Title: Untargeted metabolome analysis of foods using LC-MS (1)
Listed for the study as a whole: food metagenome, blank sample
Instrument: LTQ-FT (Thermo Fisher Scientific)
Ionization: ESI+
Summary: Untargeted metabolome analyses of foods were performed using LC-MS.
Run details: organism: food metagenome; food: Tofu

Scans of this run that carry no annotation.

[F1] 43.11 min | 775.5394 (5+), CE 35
STRONG: 757.496	761.193	894.738	901.241	902.018	922.712	927.187	932.837	940.309	944.794	945.470	951.816	1769.345	1989.085

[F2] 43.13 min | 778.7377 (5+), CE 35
STRONG: 760.701	762.901	764.287	766.632	889.233	900.313	904.423	905.306	927.214	936.657	937.398	941.235	948.638	949.343

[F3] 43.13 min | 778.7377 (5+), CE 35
STRONG: 760.530	762.749	766.402	898.299	900.127	904.676	905.446	926.752	931.132	932.260	936.686	941.202	948.861	1114.670

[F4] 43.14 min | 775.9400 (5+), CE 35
STRONG: 756.237	757.473	761.033	894.417	901.206	901.949	922.769	927.194	933.120	940.510	941.592	944.951	947.555	952.119

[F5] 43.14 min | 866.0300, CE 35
STRONG: 469.429	617.518	626.428	673.821	674.628	682.994	775.743	809.362	823.577	832.227	833.112	834.458	835.770	851.464

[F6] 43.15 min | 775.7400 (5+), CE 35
STRONG: 761.221	894.125	896.864	901.348	926.643	927.283	928.420	932.952	937.453	940.623	944.845	951.956	1937.167	1960.898

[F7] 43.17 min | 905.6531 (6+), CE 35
STRONG: 879.661	961.861	1099.249 | WEAK: 875.553	890.958	939.228	1024.667	1050.349	1098.637	1127.347	1145.082	1173.795	1201.928	1939.022

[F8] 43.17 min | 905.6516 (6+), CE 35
STRONG: 879.578	961.898	1099.003	1099.757	1127.334	1202.150	1978.918 | WEAK: 939.291	1050.287	1095.101	1145.038	1173.687	1941.265	1944.681

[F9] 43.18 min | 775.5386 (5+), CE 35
STRONG: 757.469	894.391	901.590	927.279	928.448	933.004	940.496	944.897	947.500	951.612	952.223 | WEAK: 761.437	922.341	923.242

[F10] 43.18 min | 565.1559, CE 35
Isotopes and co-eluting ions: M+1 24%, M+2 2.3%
STRONG: 433.037 | WEAK: 271.148

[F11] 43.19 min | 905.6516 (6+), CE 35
STRONG: 879.932	961.747	1098.681	1099.360	1988.313	1999.236 | WEAK: 879.316	939.289	1024.851	1050.379	1127.499	1145.115	1173.524	1202.222

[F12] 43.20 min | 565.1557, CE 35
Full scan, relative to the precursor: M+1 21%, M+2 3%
STRONG: 433.058 | WEAK: 271.056

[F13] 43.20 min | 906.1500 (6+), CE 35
STRONG: 879.602	961.888	1099.253	1127.494 | WEAK: 939.139	1024.534	1046.708	1050.271	1094.619	1145.097	1173.415	1174.081	1201.914	1992.794

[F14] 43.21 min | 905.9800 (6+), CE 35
STRONG: 879.537	962.047	1098.635	1099.257	1173.683 | WEAK: 939.183	984.635	1001.850	1021.196	1024.731	1047.048	1050.172	1127.207	1201.777

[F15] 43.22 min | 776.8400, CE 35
STRONG: 733.190	738.999	761.521 | WEAK: 463.387	746.342	747.214	750.608	752.414	753.319	756.394	758.158	760.407	762.295	763.974

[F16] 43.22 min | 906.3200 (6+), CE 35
STRONG: 879.656	961.842	1099.366 | WEAK: 939.160	984.669	1001.887	1010.699	1050.305	1098.667	1127.639	1145.168	1173.639	1201.971	1998.117

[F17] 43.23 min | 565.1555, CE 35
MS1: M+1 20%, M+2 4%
STRONG: 433.027 | WEAK: 271.089	403.032

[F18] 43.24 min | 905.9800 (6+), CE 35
STRONG: 879.515	961.786	1098.639	1099.293 | WEAK: 875.679	887.250	939.401	1001.829	1024.698	1050.307	1094.746	1127.368	1144.972	1173.704

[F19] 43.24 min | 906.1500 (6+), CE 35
STRONG: 879.581	961.828	1099.186	1972.399 | WEAK: 872.471	939.182	1024.598	1098.513	1127.227	1145.085	1173.635	1201.966	1910.958	1977.897

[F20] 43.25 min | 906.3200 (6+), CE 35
STRONG: 879.557	961.911	1099.285	1975.743 | WEAK: 939.485	984.313	985.643	1001.703	1024.945	1050.344	1094.694	1127.417	1173.667	1202.090

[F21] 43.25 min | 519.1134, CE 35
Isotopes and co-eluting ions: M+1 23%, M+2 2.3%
STRONG: 271.102

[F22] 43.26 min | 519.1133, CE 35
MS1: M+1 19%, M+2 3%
STRONG: 271.086

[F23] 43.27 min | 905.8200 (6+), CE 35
STRONG: 879.515	961.801	1099.109	1127.279	1173.581	1952.688 | WEAK: 872.538	875.598	939.099	1046.615	1050.284	1094.792	1145.251	1201.854

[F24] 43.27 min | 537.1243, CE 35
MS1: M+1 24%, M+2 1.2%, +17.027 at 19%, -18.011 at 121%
STRONG: 397.000	423.910	429.509	455.177	458.810	474.185	477.877	500.202	501.184	517.775	518.884	519.514 | WEAK: 353.036	462.178

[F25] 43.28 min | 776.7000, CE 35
STRONG: 729.970	733.137	735.264	738.682	743.152	747.598	752.489	756.389	757.501	758.339	761.355	767.186 | WEAK: 751.562	765.846

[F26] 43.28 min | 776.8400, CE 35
STRONG: 733.131	739.142	754.718	756.264	757.858	761.067	761.924 | WEAK: 463.269	722.786	730.201	741.964	753.334	757.200	763.188

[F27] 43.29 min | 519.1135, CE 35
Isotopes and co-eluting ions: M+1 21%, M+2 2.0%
STRONG: 271.085

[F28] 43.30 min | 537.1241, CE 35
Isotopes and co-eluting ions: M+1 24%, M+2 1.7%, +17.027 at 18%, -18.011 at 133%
STRONG: 177.044	454.495	492.170	507.261	519.412 | WEAK: 243.153	357.306	377.826	445.990	490.980	501.389	515.993	518.354	524.942

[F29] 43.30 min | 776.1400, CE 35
STRONG: 735.619	736.616	738.926	747.237	752.455	753.477	754.407	756.208	756.945	757.651	761.228	762.181	763.218	765.021

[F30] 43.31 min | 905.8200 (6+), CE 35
STRONG: 879.563	961.778	1099.073	1985.633 | WEAK: 939.149	984.368	1024.662	1050.172	1127.269	1145.048	1173.418	1201.854	1968.642	1980.244

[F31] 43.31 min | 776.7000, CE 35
STRONG: 733.043	738.526	739.210	742.008	752.250	756.117	757.762	761.031	762.151	763.510 | WEAK: 722.510	733.771	736.125	756.807

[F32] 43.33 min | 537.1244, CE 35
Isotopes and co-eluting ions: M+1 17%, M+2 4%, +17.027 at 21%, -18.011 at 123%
STRONG: 371.318	384.189	501.044	519.270 | WEAK: 177.134	313.143	359.843	398.810	424.844	439.421	490.595	500.269	505.398	518.262

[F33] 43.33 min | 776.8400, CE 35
STRONG: 722.836	733.178	735.608	738.949	752.286	757.381	758.314	760.965	761.908	762.720 | WEAK: 742.326	744.029	756.077	767.313

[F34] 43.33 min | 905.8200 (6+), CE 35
STRONG: 879.505	961.744	1099.103 | WEAK: 925.215	939.155	1024.715	1050.226	1127.333	1145.275	1173.666	1201.966	1879.871	1898.952	1989.536

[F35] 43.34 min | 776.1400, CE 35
STRONG: 729.143	732.951	735.190	738.168	738.940	741.714	746.530	752.607	756.436	757.447	761.142	762.016	763.630	765.092

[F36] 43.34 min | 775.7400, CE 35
STRONG: 735.078	736.402	746.775	749.548	750.421	752.316	754.190	756.176	757.601	758.413	759.604	761.091	761.962	766.642

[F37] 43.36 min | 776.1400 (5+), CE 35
STRONG: 738.748	876.331	879.211	894.543	901.096	901.787	927.640	928.861	932.952	940.522	944.811	945.462	951.963	1999.682

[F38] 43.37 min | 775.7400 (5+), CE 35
STRONG: 761.085	894.346	901.392	932.851	940.400	944.922	951.916	1985.148 | WEAK: 896.832	916.306	923.026	927.087	928.330	933.599

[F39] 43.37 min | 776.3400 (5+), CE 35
STRONG: 733.096	750.574	751.706	761.971	879.499	901.138	902.073	927.193	932.875	940.582	944.796	945.783	952.415	1974.355

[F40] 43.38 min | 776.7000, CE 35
STRONG: 733.064	735.481	739.039	752.205	753.006	756.316	757.904	761.328	761.972	763.030	766.568 | WEAK: 749.571	755.235	767.340

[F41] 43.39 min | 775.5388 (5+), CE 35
STRONG: 879.465	894.320	901.338	901.964	923.461	927.232	940.779	944.860	945.669	947.709	951.750	952.370	1965.355	1984.229

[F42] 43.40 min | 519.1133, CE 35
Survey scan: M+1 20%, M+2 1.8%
STRONG: 271.111	272.100

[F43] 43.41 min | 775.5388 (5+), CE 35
STRONG: 735.071	756.400	760.911	893.882	894.573	901.309	922.824	927.025	932.817	940.478	944.816	947.299	951.874	1994.682

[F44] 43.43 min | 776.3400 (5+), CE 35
STRONG: 761.287	879.262	894.787	897.277	901.284	902.110	923.205	927.100	933.110	940.470	941.106	945.019	947.371	952.072

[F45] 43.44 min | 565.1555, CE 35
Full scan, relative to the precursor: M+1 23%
STRONG: 433.040	434.054	435.097 | WEAK: 272.161	437.460	548.184	549.090

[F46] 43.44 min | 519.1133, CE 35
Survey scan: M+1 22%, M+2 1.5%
STRONG: 271.106	272.150

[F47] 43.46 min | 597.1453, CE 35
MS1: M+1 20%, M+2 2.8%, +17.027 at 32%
STRONG: 207.064	288.203	450.187	450.880	548.949	561.315	572.475	578.927	580.924	585.499 | WEAK: 174.814	452.332	550.920	574.353

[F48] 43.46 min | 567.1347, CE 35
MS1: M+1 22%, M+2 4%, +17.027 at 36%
STRONG: 433.133	434.104	435.156 | WEAK: 176.989	271.164	272.156	403.740	529.085	531.206	535.523	548.371	549.175	550.333

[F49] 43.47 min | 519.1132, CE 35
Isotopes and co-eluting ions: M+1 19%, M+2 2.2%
STRONG: 271.147	272.120

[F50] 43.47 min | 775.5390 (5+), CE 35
STRONG: 761.156	811.473	894.199	901.363	918.573	922.879	927.197	932.832	936.451	940.452	944.578	945.211	947.527	951.878

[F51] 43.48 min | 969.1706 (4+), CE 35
STRONG: 1200.831	1201.629 | WEAK: 918.753	923.095	946.598	950.968	1081.825	1139.398	1155.647	1186.833	1192.437	1195.248	1196.003	1230.301

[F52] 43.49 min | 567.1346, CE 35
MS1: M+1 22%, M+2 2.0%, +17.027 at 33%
STRONG: 433.963	435.008	548.980 | WEAK: 309.294	372.232	405.467	433.022	435.650	445.280	462.298	472.145	490.123	502.796	525.541

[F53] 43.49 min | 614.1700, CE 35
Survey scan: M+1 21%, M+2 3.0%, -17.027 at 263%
STRONG: 405.242	451.182 | WEAK: 322.078	390.392	471.375	498.337	507.263	553.539	568.320	570.596	586.242	596.464	597.416	599.768

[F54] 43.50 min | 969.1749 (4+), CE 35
STRONG: 923.399	1195.827	1201.149	1201.871	1230.521	1945.222 | WEAK: 918.797	946.340	947.970	953.843	1052.702	1139.278	1186.600	1996.381

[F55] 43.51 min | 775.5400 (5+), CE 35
STRONG: 752.344	760.952	811.514	894.508	896.427	901.289	918.639	923.003	926.954	932.698	940.184	944.775	947.446	951.800

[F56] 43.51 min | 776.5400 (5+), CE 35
STRONG: 811.571	879.343	901.107	901.725	918.799	923.236	927.346	928.448	932.858	933.563	944.839	945.947	947.696	951.910

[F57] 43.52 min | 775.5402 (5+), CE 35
STRONG: 763.430	765.243	811.573	894.584	897.126	901.582	918.728	922.551	923.282	927.221	932.981	945.043	951.953	1997.174

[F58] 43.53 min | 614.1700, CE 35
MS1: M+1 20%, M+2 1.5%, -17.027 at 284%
STRONG: 405.257	451.205	452.140	596.248	597.439	605.209 | WEAK: 207.188	297.178	406.267	422.326	461.323	485.671	561.999	586.532

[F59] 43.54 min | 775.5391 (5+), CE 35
STRONG: 765.580	812.056	879.506	901.517	918.705	923.163	923.924	927.185	932.945	940.430	944.992	1955.737	1979.483	1995.906

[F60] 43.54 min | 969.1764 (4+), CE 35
STRONG: 923.374	1052.782	1195.366	1196.186	1201.114	1201.987	1230.635 | WEAK: 946.393	950.878	1081.740	1139.493	1764.828	1961.348	1972.216
